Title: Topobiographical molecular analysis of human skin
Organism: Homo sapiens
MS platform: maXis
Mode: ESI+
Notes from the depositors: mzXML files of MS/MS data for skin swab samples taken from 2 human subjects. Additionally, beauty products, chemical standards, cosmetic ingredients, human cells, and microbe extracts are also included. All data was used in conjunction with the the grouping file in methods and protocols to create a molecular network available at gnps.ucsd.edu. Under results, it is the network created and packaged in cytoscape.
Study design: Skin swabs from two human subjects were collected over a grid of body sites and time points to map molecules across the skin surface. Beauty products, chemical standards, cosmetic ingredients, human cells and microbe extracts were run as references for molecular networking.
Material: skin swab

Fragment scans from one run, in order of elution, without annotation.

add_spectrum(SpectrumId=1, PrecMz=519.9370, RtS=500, mzs=[115.111, 117.092, 173.152, 174.157, 175.135, 212.174, 214.155, 233.176, 272.194, 289.236, 299.244, 301.218, 510.890, 511.392, 511.893, 513.373, 513.865, 514.373], intensities=[23, 15, 49, 15, 13, 14, 22, 19, 20, 21, 20, 15, 100, 49, 26, 39, 29, 15])

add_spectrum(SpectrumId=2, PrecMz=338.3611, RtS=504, mzs=[167.140, 221.146, 241.235, 253.884, 301.286, 303.316, 321.316], intensities=[46, 42, 42, 46, 35, 42, 100])

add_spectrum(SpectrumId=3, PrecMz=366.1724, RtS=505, mzs=[133.085, 141.113, 170.101, 238.903, 243.095, 263.900, 267.175], intensities=[51, 57, 68, 51, 100, 54, 81])

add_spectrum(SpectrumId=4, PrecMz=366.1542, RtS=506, mzs=[133.090, 175.145, 243.098, 322.111, 364.305], intensities=[51, 54, 100, 51, 51])

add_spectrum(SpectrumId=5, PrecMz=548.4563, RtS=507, mzs=[115.111, 117.092, 173.152, 214.151, 231.194, 243.175, 244.165, 251.188, 269.718, 272.197, 298.740, 347.271, 539.913, 540.413, 540.916, 541.417, 542.393, 542.891], intensities=[22, 8, 28, 9, 15, 14, 9, 6, 13, 12, 7, 9, 100, 57, 27, 14, 14, 27])

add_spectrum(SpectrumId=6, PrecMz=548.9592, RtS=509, mzs=[115.111, 117.090, 173.152, 174.156, 175.131, 214.157, 231.196, 233.174, 269.718, 327.761, 356.784, 539.911, 540.416, 540.917, 541.420, 542.390, 542.895, 543.391], intensities=[23, 11, 36, 10, 11, 14, 15, 14, 15, 16, 10, 87, 100, 37, 12, 40, 13, 13])

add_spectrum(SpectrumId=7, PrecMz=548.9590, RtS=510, mzs=[115.112, 117.092, 173.154, 175.134, 214.157, 231.195, 233.177, 243.176, 269.720, 272.196, 298.741, 301.220, 539.913, 540.415, 540.918, 542.392, 542.890, 543.394], intensities=[16, 8, 26, 7, 9, 13, 12, 12, 17, 11, 10, 8, 100, 58, 24, 15, 15, 8])

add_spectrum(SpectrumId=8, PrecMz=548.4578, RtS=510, mzs=[115.111, 116.112, 117.090, 173.153, 231.195, 233.174, 269.719, 270.221, 272.196, 298.741, 327.758, 539.913, 540.415, 540.918, 541.423, 542.392, 542.894, 543.392], intensities=[16, 6, 16, 33, 17, 10, 14, 8, 13, 10, 7, 100, 80, 35, 9, 32, 18, 8])

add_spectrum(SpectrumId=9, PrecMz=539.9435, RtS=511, mzs=[115.111, 173.152, 174.158, 175.131, 231.199, 241.202, 243.176, 251.180, 269.721, 270.220, 272.194, 289.241, 291.223, 298.744, 327.762, 347.276, 407.307, 538.362], intensities=[71, 100, 28, 24, 68, 61, 32, 29, 44, 68, 37, 38, 26, 24, 29, 28, 31, 27])

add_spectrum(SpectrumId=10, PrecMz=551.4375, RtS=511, mzs=[115.112, 117.091, 173.153, 231.198, 243.175, 269.720, 289.238, 298.738, 301.218, 539.913, 540.415, 540.916, 541.417, 542.392, 542.893, 548.428, 548.927, 549.432], intensities=[26, 24, 72, 15, 33, 23, 29, 19, 18, 69, 93, 56, 18, 43, 34, 100, 90, 58])

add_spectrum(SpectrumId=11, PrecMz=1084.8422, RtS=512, mzs=[93.071, 322.107, 337.093, 365.136, 513.726, 530.122, 700.384, 828.750, 878.326, 996.862, 1079.823, 1080.819, 1081.817, 1082.847], intensities=[35, 35, 33, 35, 33, 33, 33, 35, 39, 39, 84, 100, 65, 35])

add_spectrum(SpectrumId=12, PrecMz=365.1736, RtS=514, mzs=[150.028, 158.956, 184.170, 226.952, 236.931, 243.105], intensities=[87, 100, 87, 79, 83, 79])

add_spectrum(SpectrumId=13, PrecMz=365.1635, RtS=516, mzs=[141.113, 243.097, 249.189, 359.203], intensities=[100, 82, 42, 42])

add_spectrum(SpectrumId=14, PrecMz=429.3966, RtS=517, mzs=[105.071, 109.104, 121.101, 130.073, 132.096, 135.118, 141.066, 141.116, 175.957, 227.180, 235.914, 289.227, 315.265, 383.389, 427.299, 427.340], intensities=[61, 58, 58, 64, 67, 70, 61, 58, 88, 61, 64, 61, 61, 64, 100, 73])

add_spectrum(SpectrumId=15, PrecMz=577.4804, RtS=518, mzs=[115.111, 117.090, 173.153, 176.133, 233.177, 269.714, 299.241, 311.216, 447.283, 568.933, 569.436, 569.938, 570.437, 571.413, 571.910, 573.432, 574.482, 575.402], intensities=[27, 28, 34, 21, 21, 24, 19, 17, 21, 97, 100, 67, 18, 48, 31, 25, 18, 19])

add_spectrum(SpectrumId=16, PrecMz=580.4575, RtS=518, mzs=[115.113, 117.088, 173.154, 231.194, 233.176, 269.720, 270.219, 298.740, 301.223, 568.935, 569.433, 569.933, 571.408, 571.912, 577.449, 577.951, 578.453, 578.950], intensities=[27, 25, 26, 22, 13, 12, 22, 16, 23, 51, 30, 20, 23, 27, 100, 56, 51, 15])

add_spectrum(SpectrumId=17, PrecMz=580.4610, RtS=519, mzs=[115.111, 117.090, 173.153, 174.157, 231.197, 298.738, 330.241, 568.931, 569.438, 569.934, 570.440, 571.409, 571.910, 572.416, 577.448, 577.948, 578.449, 578.955], intensities=[21, 11, 22, 10, 16, 9, 9, 55, 53, 27, 9, 30, 24, 14, 78, 100, 71, 20])

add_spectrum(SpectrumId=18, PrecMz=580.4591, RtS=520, mzs=[115.110, 173.153, 174.156, 175.132, 231.194, 233.175, 241.200, 298.741, 568.935, 569.434, 569.936, 570.434, 571.412, 571.914, 572.418, 577.448, 577.948, 578.452], intensities=[10, 35, 9, 10, 14, 11, 11, 11, 45, 58, 22, 10, 19, 19, 12, 91, 100, 44])

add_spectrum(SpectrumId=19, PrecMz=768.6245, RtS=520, mzs=[161.116, 199.167, 200.172, 226.243, 227.202, 228.202, 233.167, 309.267, 340.966, 353.069, 379.785, 467.319, 474.931, 477.287, 501.676, 527.324, 636.886, 751.517], intensities=[11, 73, 11, 11, 100, 20, 10, 11, 13, 10, 11, 11, 10, 13, 11, 11, 12, 11])

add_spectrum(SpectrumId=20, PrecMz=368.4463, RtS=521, mzs=[97.025, 164.934, 244.905, 283.112, 366.133], intensities=[22, 27, 23, 23, 100])

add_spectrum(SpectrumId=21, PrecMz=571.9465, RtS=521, mzs=[115.113, 173.152, 174.153, 175.133, 212.177, 214.157, 231.194, 233.171, 241.198, 243.177, 270.221, 298.738, 299.244, 301.217, 327.766, 405.322, 568.932, 569.433], intensities=[22, 100, 19, 18, 19, 18, 55, 26, 20, 22, 18, 25, 24, 28, 19, 24, 73, 71])

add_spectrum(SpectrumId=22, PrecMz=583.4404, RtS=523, mzs=[115.110, 173.154, 174.156, 214.154, 243.178, 272.196, 571.410, 571.473, 571.913, 572.413, 572.891, 572.921, 573.420, 579.923, 580.428, 580.928, 581.427, 581.933], intensities=[7, 13, 6, 7, 8, 8, 17, 8, 31, 18, 6, 8, 8, 65, 100, 80, 22, 7])

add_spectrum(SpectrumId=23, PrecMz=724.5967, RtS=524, mzs=[103.078, 115.075, 129.989, 177.094, 199.169, 200.174, 227.199, 228.202, 255.232, 308.715, 310.191, 322.289, 339.321, 523.319, 532.216, 719.513, 721.323, 722.332], intensities=[12, 14, 13, 13, 100, 35, 82, 26, 19, 14, 13, 15, 22, 15, 14, 13, 21, 17])

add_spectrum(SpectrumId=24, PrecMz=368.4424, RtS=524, mzs=[141.113, 179.127, 216.931, 366.137], intensities=[50, 50, 34, 100])

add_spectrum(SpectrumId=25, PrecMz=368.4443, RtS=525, mzs=[99.046, 129.987, 141.110, 149.126, 175.150, 215.176, 222.906, 231.954, 237.909, 244.108, 284.297, 348.225, 365.130, 366.139], intensities=[14, 21, 14, 15, 13, 15, 14, 14, 13, 10, 15, 14, 19, 100])

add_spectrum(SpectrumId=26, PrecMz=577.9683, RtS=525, mzs=[115.111, 117.091, 173.153, 214.155, 231.194, 233.177, 243.174, 269.721, 272.198, 289.235, 290.227, 298.742, 299.236, 301.218, 347.276, 463.356, 560.501, 571.919], intensities=[56, 40, 100, 36, 49, 19, 35, 14, 23, 28, 12, 13, 15, 17, 27, 16, 16, 14])

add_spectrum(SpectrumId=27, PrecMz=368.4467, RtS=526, mzs=[249.086, 296.822, 323.350, 352.393, 355.078, 365.148, 366.138, 366.415], intensities=[19, 20, 20, 21, 20, 17, 100, 12])

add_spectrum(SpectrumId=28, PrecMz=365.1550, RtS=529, mzs=[129.987, 192.945, 243.099, 252.881, 279.059, 320.913, 327.025, 349.094], intensities=[86, 91, 91, 95, 91, 91, 86, 100])

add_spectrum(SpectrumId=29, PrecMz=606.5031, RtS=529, mzs=[176.133, 214.154, 257.065, 272.200, 289.239, 295.204, 321.911, 365.128, 493.325, 505.342, 514.028, 544.366, 595.409, 597.393, 597.953, 598.459, 600.957, 604.900], intensities=[18, 21, 19, 20, 19, 18, 18, 31, 19, 18, 18, 19, 21, 25, 100, 56, 19, 27])

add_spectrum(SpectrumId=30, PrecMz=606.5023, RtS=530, mzs=[115.112, 116.114, 117.091, 173.152, 233.176, 269.721, 299.245, 405.316, 594.907, 597.870, 597.955, 598.460, 598.957, 599.463, 600.438, 600.943, 601.430, 604.477], intensities=[24, 20, 36, 51, 18, 18, 27, 18, 27, 17, 94, 100, 27, 20, 35, 35, 18, 17])

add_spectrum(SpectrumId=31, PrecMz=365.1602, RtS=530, mzs=[208.869, 243.099, 317.206], intensities=[71, 100, 82])

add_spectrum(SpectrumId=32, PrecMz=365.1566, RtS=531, mzs=[107.967, 145.030, 163.060, 182.902, 243.098, 284.301], intensities=[73, 85, 85, 73, 85, 100])

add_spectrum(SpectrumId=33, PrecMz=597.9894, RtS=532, mzs=[115.111, 117.091, 141.113, 173.153, 174.156, 175.132, 231.196, 233.171, 269.718, 270.216, 273.194, 289.238, 291.218, 298.741, 301.213, 356.782, 414.822, 463.359], intensities=[43, 39, 17, 100, 26, 22, 40, 25, 75, 28, 17, 20, 15, 49, 19, 35, 16, 15])

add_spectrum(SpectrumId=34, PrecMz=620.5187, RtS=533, mzs=[117.092, 147.116, 227.199, 238.138, 283.265, 421.315, 501.893, 552.864, 598.459, 611.966, 612.985, 614.176, 617.456, 617.787, 617.958, 618.412, 618.467, 618.962], intensities=[45, 39, 43, 50, 45, 41, 41, 45, 64, 52, 41, 55, 61, 41, 100, 46, 61, 43])

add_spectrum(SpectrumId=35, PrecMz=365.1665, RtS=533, mzs=[129.989, 135.102, 226.950, 243.099, 307.954, 363.215], intensities=[68, 86, 61, 54, 100, 93])

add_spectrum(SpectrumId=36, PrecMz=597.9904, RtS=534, mzs=[115.111, 117.091, 173.152, 174.156, 214.155, 231.194, 233.173, 243.173, 252.185, 269.718, 272.195, 289.235, 298.743, 299.240, 301.218, 327.764, 356.783, 405.323], intensities=[35, 34, 100, 17, 15, 23, 49, 18, 15, 33, 28, 16, 54, 18, 22, 24, 18, 16])

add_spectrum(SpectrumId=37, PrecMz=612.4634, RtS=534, mzs=[115.112, 173.153, 174.155, 185.136, 214.155, 272.199, 301.216, 366.145, 485.346, 487.330, 600.442, 600.932, 601.435, 608.945, 609.447, 609.950, 610.450, 610.954], intensities=[6, 9, 3, 4, 12, 5, 3, 4, 3, 3, 9, 17, 6, 69, 100, 70, 22, 12])

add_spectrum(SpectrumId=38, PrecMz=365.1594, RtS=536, mzs=[96.923, 105.033, 133.099, 149.090, 151.096, 158.969, 164.072, 224.056, 226.962, 243.098, 254.960, 354.251], intensities=[49, 56, 51, 51, 51, 32, 46, 51, 51, 100, 49, 59])

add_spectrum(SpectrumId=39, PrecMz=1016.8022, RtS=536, mzs=[206.088, 216.096, 225.186, 227.200, 228.204, 229.209, 354.086, 641.264, 947.615, 1014.188, 1014.701, 1014.767], intensities=[6, 7, 9, 100, 34, 7, 6, 6, 6, 6, 4, 9])

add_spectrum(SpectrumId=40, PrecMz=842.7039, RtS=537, mzs=[117.093, 135.117, 227.201, 228.201, 237.186, 245.151, 247.094, 269.142, 269.243, 296.891, 368.842, 369.266, 377.951, 388.768, 454.524, 603.792, 611.968, 803.557], intensities=[16, 17, 100, 21, 14, 16, 18, 18, 14, 15, 17, 16, 19, 15, 17, 21, 19, 19])

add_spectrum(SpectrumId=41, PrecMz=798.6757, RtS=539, mzs=[193.129, 227.201, 228.198, 229.198, 269.712, 293.213, 305.082, 318.297, 320.187, 322.111, 337.092, 377.212, 478.291, 602.706, 630.319, 663.038, 728.505, 790.566], intensities=[13, 100, 20, 11, 13, 13, 12, 13, 12, 11, 11, 11, 11, 12, 14, 11, 12, 12])

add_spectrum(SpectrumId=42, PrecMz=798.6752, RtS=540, mzs=[107.971, 115.079, 185.192, 227.202, 228.152, 228.204, 241.208, 251.180, 261.162, 269.726, 289.243, 308.736, 351.893, 454.282, 493.008, 567.432, 660.170, 794.668], intensities=[10, 11, 11, 100, 10, 17, 10, 10, 13, 11, 10, 10, 12, 12, 11, 12, 11, 11])

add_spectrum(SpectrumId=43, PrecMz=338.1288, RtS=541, mzs=[125.094, 320.288], intensities=[100, 68])

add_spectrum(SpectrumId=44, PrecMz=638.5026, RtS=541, mzs=[115.079, 115.113, 173.154, 251.186, 283.265, 287.184, 309.227, 311.215, 313.196, 503.359, 626.977, 627.472, 627.979, 629.959, 635.485, 635.990, 636.497, 636.990], intensities=[13, 7, 23, 7, 14, 7, 9, 10, 8, 10, 23, 31, 18, 10, 100, 69, 53, 18])

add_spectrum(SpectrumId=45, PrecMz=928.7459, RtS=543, mzs=[227.199, 228.203, 241.217, 243.172, 271.725, 277.911, 299.745, 367.251, 386.302, 389.929, 487.324, 534.374, 762.518, 907.591, 908.635, 925.703, 926.213, 926.702], intensities=[100, 19, 9, 8, 8, 8, 8, 8, 9, 7, 8, 9, 7, 8, 9, 8, 16, 11])

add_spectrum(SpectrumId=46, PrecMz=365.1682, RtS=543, mzs=[105.035, 141.113, 196.061, 243.098, 279.138, 363.186], intensities=[34, 38, 34, 100, 43, 33])

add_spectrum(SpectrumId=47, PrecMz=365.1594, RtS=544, mzs=[124.040, 129.987, 157.101, 162.906, 192.938, 228.017, 304.971, 323.729], intensities=[90, 100, 90, 95, 100, 100, 90, 100])

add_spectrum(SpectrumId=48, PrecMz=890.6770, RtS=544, mzs=[145.956, 186.840, 227.199, 228.203, 230.213, 272.177, 303.210, 494.845, 511.655, 522.959, 551.393, 584.383, 640.433, 648.407, 689.445, 885.660, 886.669, 887.675], intensities=[9, 8, 62, 50, 8, 7, 9, 9, 9, 9, 8, 8, 8, 9, 22, 12, 100, 54])

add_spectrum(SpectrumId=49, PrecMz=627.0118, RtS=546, mzs=[115.112, 173.154, 174.155, 175.131, 214.153, 231.194, 233.176, 243.178, 269.719, 291.217, 298.743, 301.218, 327.767, 385.803, 405.324, 619.891, 624.144, 625.129], intensities=[28, 100, 25, 21, 31, 46, 33, 45, 38, 20, 44, 19, 40, 18, 17, 17, 19, 28])

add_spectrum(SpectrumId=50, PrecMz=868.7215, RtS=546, mzs=[173.154, 204.151, 227.199, 227.227, 228.203, 231.197, 259.917, 270.726, 307.741, 337.246, 359.272, 389.242, 482.365, 641.953, 860.156, 864.578, 865.574, 866.400], intensities=[46, 33, 100, 26, 40, 41, 26, 26, 32, 32, 31, 26, 27, 28, 44, 45, 47, 31])

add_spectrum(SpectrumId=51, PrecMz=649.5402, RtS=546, mzs=[115.113, 116.116, 124.082, 173.155, 231.195, 236.240, 321.275, 337.105, 459.389, 511.309, 626.970, 637.282, 637.936, 645.292, 646.449, 646.955, 647.233, 647.469], intensities=[43, 26, 24, 29, 35, 24, 26, 100, 24, 26, 27, 24, 48, 26, 76, 50, 27, 64])

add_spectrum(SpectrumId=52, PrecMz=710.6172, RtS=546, mzs=[137.132, 227.201, 228.203, 230.219, 289.179, 296.696, 309.701, 320.226, 327.083, 365.142, 384.838, 429.278, 457.295, 492.376, 626.706, 640.460, 663.452, 708.542], intensities=[12, 100, 29, 12, 10, 10, 10, 12, 12, 17, 10, 10, 12, 10, 11, 13, 12, 18])

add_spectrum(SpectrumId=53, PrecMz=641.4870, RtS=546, mzs=[115.110, 173.154, 185.131, 214.155, 231.194, 233.173, 243.177, 330.241, 359.757, 429.283, 629.455, 629.956, 630.967, 637.967, 638.469, 638.970, 639.471, 639.974], intensities=[6, 9, 4, 4, 4, 3, 3, 3, 3, 3, 6, 7, 4, 55, 100, 53, 18, 6])

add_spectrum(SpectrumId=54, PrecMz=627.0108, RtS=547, mzs=[115.111, 173.153, 231.195, 233.176, 269.720, 270.224, 272.198, 289.236, 298.740, 328.264, 330.227, 336.766, 356.774, 616.449, 624.486, 624.798, 625.128, 625.459], intensities=[33, 100, 25, 22, 70, 24, 21, 22, 53, 19, 20, 22, 20, 25, 21, 31, 19, 26])

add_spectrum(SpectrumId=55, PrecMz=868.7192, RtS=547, mzs=[109.099, 115.107, 157.124, 162.906, 165.090, 214.145, 215.153, 227.199, 231.194, 269.719, 289.238, 330.234, 425.259, 426.317, 447.236, 542.869, 848.593, 865.555], intensities=[27, 29, 27, 27, 30, 29, 27, 100, 33, 27, 29, 31, 31, 30, 27, 37, 29, 42])

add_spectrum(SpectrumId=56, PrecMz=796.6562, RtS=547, mzs=[101.063, 109.104, 118.980, 174.157, 227.201, 228.204, 229.206, 252.878, 258.195, 270.248, 300.940, 327.205, 795.013, 795.082], intensities=[2, 2, 2, 2, 100, 15, 5, 2, 2, 2, 2, 2, 2, 2])

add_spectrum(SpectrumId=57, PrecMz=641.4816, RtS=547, mzs=[115.111, 117.091, 173.153, 174.159, 185.135, 214.155, 231.194, 232.198, 233.176, 243.177, 272.196, 272.696, 289.234, 330.239, 637.967, 638.468, 638.969, 639.477], intensities=[40, 28, 72, 20, 36, 100, 42, 17, 19, 62, 24, 17, 30, 18, 91, 58, 34, 38])

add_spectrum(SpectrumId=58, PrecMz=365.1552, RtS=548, mzs=[107.039, 158.961, 233.231, 243.097], intensities=[83, 100, 83, 96])

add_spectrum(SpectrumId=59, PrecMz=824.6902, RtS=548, mzs=[135.121, 184.886, 205.922, 227.201, 228.205, 229.210, 253.209, 267.224, 290.174, 296.192, 367.240, 412.882, 486.307, 562.470, 743.998, 755.452, 821.553, 822.550], intensities=[21, 29, 25, 100, 43, 27, 22, 23, 28, 25, 21, 21, 27, 21, 25, 26, 21, 23])

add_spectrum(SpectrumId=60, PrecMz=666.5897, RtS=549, mzs=[119.084, 147.101, 158.961, 227.200, 228.202, 247.238, 256.173, 265.174, 282.283, 289.233, 290.167, 301.716, 309.138, 311.306, 361.785, 480.319, 627.383, 664.527], intensities=[11, 11, 12, 100, 33, 10, 11, 11, 10, 10, 12, 12, 11, 10, 11, 11, 10, 10])

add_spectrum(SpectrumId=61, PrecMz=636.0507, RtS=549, mzs=[115.111, 117.090, 173.153, 185.134, 214.154, 231.196, 233.175, 234.174, 241.197, 243.176, 269.716, 270.219, 289.239, 290.237, 298.738, 359.262, 626.980, 627.978], intensities=[37, 24, 100, 29, 57, 66, 48, 16, 17, 20, 33, 21, 28, 20, 36, 19, 20, 25])

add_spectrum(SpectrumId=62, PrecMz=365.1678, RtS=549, mzs=[83.944, 107.971, 112.087, 161.081, 165.123, 179.098, 200.855, 243.114, 295.163], intensities=[77, 54, 54, 57, 57, 54, 100, 80, 60])

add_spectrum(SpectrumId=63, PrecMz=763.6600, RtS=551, mzs=[109.106, 117.092, 139.075, 223.137, 247.091, 255.239, 263.248, 321.279, 322.284, 379.318, 437.368, 462.822, 487.326, 558.381, 746.565, 759.550, 760.555, 761.559], intensities=[6, 7, 8, 6, 6, 7, 9, 26, 9, 8, 8, 7, 19, 6, 8, 100, 62, 27])

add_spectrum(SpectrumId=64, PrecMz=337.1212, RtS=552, mzs=[184.902, 335.190], intensities=[100, 59])

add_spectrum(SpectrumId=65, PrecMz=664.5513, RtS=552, mzs=[115.107, 227.206, 265.971, 281.258, 297.233, 337.250, 354.838, 365.135, 405.767, 424.320, 655.992, 656.499, 657.014, 658.473, 660.256, 661.406, 662.473, 662.574], intensities=[37, 49, 40, 40, 37, 40, 42, 42, 39, 39, 100, 65, 44, 60, 40, 40, 54, 54])

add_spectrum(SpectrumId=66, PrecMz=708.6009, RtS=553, mzs=[227.200, 228.202, 365.138], intensities=[100, 22, 5])

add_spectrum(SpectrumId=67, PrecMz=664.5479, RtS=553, mzs=[115.111, 116.079, 117.093, 227.200, 231.190, 233.177, 272.200, 281.245, 330.240, 365.137, 445.846, 656.002, 656.498, 657.007, 658.481, 661.207, 661.473, 663.000], intensities=[27, 18, 21, 29, 31, 27, 19, 17, 20, 19, 22, 100, 26, 33, 34, 18, 28, 19])

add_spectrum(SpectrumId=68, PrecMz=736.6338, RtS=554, mzs=[101.059, 121.100, 185.154, 192.944, 217.158, 227.198, 253.214, 290.967, 293.693, 320.329, 341.928, 409.262, 496.328, 548.837, 579.855, 598.633, 641.756, 733.504], intensities=[18, 19, 17, 25, 17, 100, 18, 18, 17, 18, 23, 19, 22, 18, 20, 17, 18, 19])

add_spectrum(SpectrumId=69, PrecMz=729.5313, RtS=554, mzs=[150.019, 273.093, 302.210, 337.100, 338.895, 375.334, 382.917, 407.747, 414.265, 430.094, 556.732, 564.471, 710.682, 713.669, 713.711, 726.171, 726.604, 727.164], intensities=[89, 68, 79, 61, 89, 75, 82, 75, 86, 68, 68, 68, 61, 71, 100, 89, 61, 68])

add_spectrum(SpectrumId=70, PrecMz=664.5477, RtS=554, mzs=[115.111, 117.090, 173.154, 174.150, 175.163, 227.198, 231.193, 233.175, 347.276, 385.802, 429.285, 655.997, 656.492, 656.999, 657.494, 658.467, 658.974, 661.578], intensities=[29, 20, 100, 26, 16, 17, 28, 38, 17, 23, 18, 66, 51, 21, 20, 20, 15, 19])

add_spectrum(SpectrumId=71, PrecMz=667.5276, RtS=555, mzs=[115.112, 173.151, 174.156, 175.129, 233.176, 269.719, 299.241, 429.296, 485.351, 655.995, 656.505, 656.998, 658.473, 658.971, 664.511, 665.011, 665.512, 666.009], intensities=[8, 15, 9, 5, 5, 6, 6, 4, 5, 13, 11, 7, 5, 5, 100, 83, 41, 21])

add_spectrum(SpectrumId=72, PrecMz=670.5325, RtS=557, mzs=[173.154, 185.133, 214.155, 227.201, 228.205, 229.203, 231.194, 233.173, 243.175, 272.196, 301.216, 469.312, 666.539, 666.988, 667.491, 667.537, 667.989, 668.485], intensities=[48, 29, 76, 26, 39, 22, 32, 21, 60, 33, 18, 22, 21, 78, 100, 31, 60, 27])

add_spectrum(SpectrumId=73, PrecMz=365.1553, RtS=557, mzs=[129.989, 152.103, 158.978, 243.104, 299.083, 363.244], intensities=[70, 100, 74, 89, 85, 78])

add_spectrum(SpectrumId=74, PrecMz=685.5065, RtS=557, mzs=[101.097, 107.970, 175.134, 225.881, 228.160, 230.141, 247.153, 350.825, 370.041, 375.227, 419.302, 429.080, 515.317, 566.825, 676.477, 683.463, 683.546], intensities=[67, 58, 67, 70, 61, 58, 61, 64, 58, 73, 70, 64, 58, 67, 64, 64, 100])
